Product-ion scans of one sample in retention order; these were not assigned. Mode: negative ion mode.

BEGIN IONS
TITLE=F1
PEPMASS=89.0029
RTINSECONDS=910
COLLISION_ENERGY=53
71.0139 999
87.0093 915
END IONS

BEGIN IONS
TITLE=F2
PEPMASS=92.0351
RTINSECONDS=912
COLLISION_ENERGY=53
50.9529 36
92.0352 999
END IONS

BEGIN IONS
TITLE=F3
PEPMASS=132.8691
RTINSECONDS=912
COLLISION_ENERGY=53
51.8945 79
76.9179 74
76.9917 79
132.8689 999
END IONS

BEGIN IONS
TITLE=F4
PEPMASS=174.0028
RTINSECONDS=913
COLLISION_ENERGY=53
50.0412 51
61.9883 999
91.9762 76
101.0699 52
161.8073 54
END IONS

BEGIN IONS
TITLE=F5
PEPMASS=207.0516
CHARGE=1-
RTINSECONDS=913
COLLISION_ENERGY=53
50.5548 679
50.7168 769
61.7262 870
64.0405 796
86.5130 928
134.9550 842
147.1371 915
168.3217 999
188.5270 997
END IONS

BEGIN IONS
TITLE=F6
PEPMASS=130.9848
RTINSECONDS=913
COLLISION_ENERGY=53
50.6074 165
74.9942 651
75.6994 176
102.9896 999
END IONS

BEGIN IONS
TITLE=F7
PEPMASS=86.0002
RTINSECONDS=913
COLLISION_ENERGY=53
50.4966 301
60.0101 371
71.0008 430
76.5360 382
81.5400 390
83.8171 368
86.0002 999
END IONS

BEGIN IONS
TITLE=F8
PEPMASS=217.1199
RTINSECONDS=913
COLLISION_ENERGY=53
84.7026 369
131.4699 372
145.0998 604
217.1198 999
END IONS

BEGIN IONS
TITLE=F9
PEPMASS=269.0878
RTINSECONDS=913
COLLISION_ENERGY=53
61.4686 813
69.4894 825
70.6032 928
73.1494 879
73.5749 812
75.4224 818
75.6681 845
89.0251 983
113.1893 820
117.9073 839
124.3631 879
141.7320 855
147.0356 904
258.6357 999
END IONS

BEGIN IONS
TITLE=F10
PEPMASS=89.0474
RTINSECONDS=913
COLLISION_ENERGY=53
71.0140 999
87.0095 545
END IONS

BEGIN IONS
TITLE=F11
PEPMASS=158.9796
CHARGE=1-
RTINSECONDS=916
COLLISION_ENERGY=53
53.8277 40
75.2555 40
102.9899 999
104.9666 43
130.9849 767
END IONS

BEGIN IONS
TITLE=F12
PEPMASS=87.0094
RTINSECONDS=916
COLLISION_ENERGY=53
58.3135 191
68.5479 182
74.6021 175
79.5269 188
87.0093 999
END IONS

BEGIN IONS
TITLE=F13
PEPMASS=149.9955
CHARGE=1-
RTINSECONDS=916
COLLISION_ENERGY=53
54.1388 802
70.4297 959
71.8464 773
74.3426 920
86.7835 895
118.4323 882
148.0715 999
END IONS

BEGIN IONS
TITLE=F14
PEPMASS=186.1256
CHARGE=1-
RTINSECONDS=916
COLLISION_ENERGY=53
50.9178 65
52.2279 63
56.5972 62
69.4267 70
76.2996 71
91.9740 111
125.6571 81
186.1260 999
END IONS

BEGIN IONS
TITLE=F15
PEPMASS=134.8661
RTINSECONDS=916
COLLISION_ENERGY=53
75.0091 306
76.9379 108
134.8670 999
END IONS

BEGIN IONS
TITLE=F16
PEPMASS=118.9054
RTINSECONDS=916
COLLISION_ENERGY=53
55.1395 757
64.7844 934
71.2136 870
74.7052 999
93.9651 913
END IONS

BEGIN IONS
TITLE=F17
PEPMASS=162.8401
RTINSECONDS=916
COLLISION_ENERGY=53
63.3022 933
66.3568 812
73.5763 879
77.2104 999
78.4312 938
126.8870 921
END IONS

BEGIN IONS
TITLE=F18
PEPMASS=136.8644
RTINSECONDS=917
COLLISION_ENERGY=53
63.9820 211
77.8785 205
93.0354 999
101.9819 266
136.8639 457
END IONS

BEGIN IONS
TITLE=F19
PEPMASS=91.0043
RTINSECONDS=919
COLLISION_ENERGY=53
53.5587 999
54.3967 848
55.1366 955
END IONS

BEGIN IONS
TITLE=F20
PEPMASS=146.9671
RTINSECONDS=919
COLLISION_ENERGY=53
61.9883 999
87.9258 70
89.0254 61
102.9497 91
END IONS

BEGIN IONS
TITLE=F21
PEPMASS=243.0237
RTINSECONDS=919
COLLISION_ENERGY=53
64.9525 999
74.0074 753
77.0110 609
90.8698 422
241.2977 411
END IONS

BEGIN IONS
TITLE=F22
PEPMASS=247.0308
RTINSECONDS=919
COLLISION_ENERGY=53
64.9525 537
77.0110 999
77.0151 253
81.9014 249
124.0208 583
247.0309 395
END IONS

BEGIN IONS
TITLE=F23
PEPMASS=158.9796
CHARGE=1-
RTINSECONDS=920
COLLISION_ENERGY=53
53.7033 221
58.8233 227
103.9908 999
106.8548 266
131.9859 828
END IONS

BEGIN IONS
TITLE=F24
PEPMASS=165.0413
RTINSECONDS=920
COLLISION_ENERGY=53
57.0053 359
75.0092 999
91.9761 488
102.0455 451
END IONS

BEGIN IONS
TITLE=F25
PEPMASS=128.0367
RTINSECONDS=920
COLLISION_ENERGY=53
55.9803 301
56.3388 253
66.4595 260
69.7786 257
80.4072 243
80.6493 297
128.0365 999
END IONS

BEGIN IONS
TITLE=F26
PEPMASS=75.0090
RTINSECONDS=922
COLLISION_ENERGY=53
50.9832 67
52.7302 71
53.5075 56
58.1502 65
58.9785 61
59.0577 61
68.7887 61
71.1280 58
75.0090 999
END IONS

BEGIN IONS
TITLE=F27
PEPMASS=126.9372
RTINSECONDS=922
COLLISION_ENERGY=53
59.4344 150
82.9465 999
108.3924 188
END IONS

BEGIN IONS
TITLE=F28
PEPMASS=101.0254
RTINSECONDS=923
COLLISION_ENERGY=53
52.6605 718
64.8445 827
73.0295 999
78.7934 803
80.6030 707
83.1353 948
101.0260 988
END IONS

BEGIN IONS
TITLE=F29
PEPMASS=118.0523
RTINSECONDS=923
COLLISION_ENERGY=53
54.6530 757
56.8312 945
66.7956 854
78.4515 819
85.4254 999
90.5146 946
105.1462 787
116.0353 831
END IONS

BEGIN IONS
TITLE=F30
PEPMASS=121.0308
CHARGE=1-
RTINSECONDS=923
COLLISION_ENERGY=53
86.5822 177
96.5035 190
121.0306 999
END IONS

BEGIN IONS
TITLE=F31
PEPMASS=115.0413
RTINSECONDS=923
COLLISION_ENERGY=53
51.6043 805
57.3822 778
72.2267 999
98.6326 956
END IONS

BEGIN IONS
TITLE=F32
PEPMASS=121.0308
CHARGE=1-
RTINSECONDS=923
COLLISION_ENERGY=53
57.6052 734
58.0690 761
66.1690 749
84.5574 909
86.2831 999
94.0307 981
END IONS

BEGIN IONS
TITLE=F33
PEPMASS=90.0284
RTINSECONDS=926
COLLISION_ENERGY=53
54.0604 36
55.2274 41
56.1795 46
57.8042 41
72.0175 61
90.0285 999
END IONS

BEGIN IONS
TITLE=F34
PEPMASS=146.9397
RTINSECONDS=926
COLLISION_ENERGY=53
61.9883 999
87.9261 77
89.0249 63
END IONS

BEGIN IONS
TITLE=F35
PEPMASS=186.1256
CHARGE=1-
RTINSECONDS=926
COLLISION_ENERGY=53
50.8180 107
68.4043 116
73.9459 140
78.5103 120
81.3717 114
87.4948 142
91.9755 201
131.0839 999
167.4040 150
END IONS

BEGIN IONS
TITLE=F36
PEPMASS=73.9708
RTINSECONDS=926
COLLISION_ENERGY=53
55.3325 861
57.8397 999
59.0245 943
63.1301 945
63.7176 989
END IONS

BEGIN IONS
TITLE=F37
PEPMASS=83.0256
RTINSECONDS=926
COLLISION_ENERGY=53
52.8670 258
57.2408 243
66.2406 300
76.3490 287
83.0257 999
END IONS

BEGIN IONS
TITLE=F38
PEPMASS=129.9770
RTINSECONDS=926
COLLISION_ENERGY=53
61.9884 999
70.8892 510
103.0647 655
118.0436 572
END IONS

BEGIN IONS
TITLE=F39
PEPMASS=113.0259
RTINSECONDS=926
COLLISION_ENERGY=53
58.7182 48
68.9958 999
89.6652 43
END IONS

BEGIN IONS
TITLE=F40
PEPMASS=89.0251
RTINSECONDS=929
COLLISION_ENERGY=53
71.0139 31
87.0095 17
89.0252 999
END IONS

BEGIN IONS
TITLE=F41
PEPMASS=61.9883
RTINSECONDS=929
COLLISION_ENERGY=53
61.9882 999
END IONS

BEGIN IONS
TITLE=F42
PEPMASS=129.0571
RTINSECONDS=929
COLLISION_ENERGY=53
61.9060 409
84.9436 999
100.0012 453
126.9711 531
END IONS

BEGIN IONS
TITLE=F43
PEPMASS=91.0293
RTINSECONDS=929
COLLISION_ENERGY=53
51.3432 282
54.0254 229
61.7894 241
66.1643 283
86.7364 274
91.0297 999
END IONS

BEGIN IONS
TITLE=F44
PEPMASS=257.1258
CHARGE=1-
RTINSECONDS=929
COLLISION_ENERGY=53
120.0660 588
139.1593 643
142.0637 987
233.1966 784
257.1270 999
END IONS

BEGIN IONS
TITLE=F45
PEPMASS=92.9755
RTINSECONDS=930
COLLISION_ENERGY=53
51.6025 587
65.0142 999
74.2849 719
78.7905 759
END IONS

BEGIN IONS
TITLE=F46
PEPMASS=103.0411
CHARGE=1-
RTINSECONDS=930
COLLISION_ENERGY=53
53.0678 949
53.7001 999
END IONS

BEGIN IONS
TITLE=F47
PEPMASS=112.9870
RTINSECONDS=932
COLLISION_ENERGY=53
68.9958 999
END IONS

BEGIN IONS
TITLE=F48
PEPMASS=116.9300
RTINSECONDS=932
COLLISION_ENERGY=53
56.0308 138
71.0504 219
84.9906 172
99.9268 999
116.9301 534
END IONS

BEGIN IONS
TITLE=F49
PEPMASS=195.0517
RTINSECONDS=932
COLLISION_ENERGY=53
59.0139 702
62.9693 442
75.0089 697
148.1289 466
195.0529 999
END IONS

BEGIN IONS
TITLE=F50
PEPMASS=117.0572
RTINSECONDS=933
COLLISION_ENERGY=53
65.9810 244
73.0296 329
91.9750 773
99.9268 999
END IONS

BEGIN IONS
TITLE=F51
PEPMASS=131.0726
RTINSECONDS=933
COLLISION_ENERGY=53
57.9245 360
61.0022 427
74.9942 792
85.0664 707
102.9901 999
END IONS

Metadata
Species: Rattus norvegicus
Acquired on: Thermo Q Exactive Orbitrap
Dose: 15 mg/kg/day
Treatment: fluoxetine
Material: serum
Health: control (group housed)
Time: 3 weeks treatment
Sample: group: Control
Title: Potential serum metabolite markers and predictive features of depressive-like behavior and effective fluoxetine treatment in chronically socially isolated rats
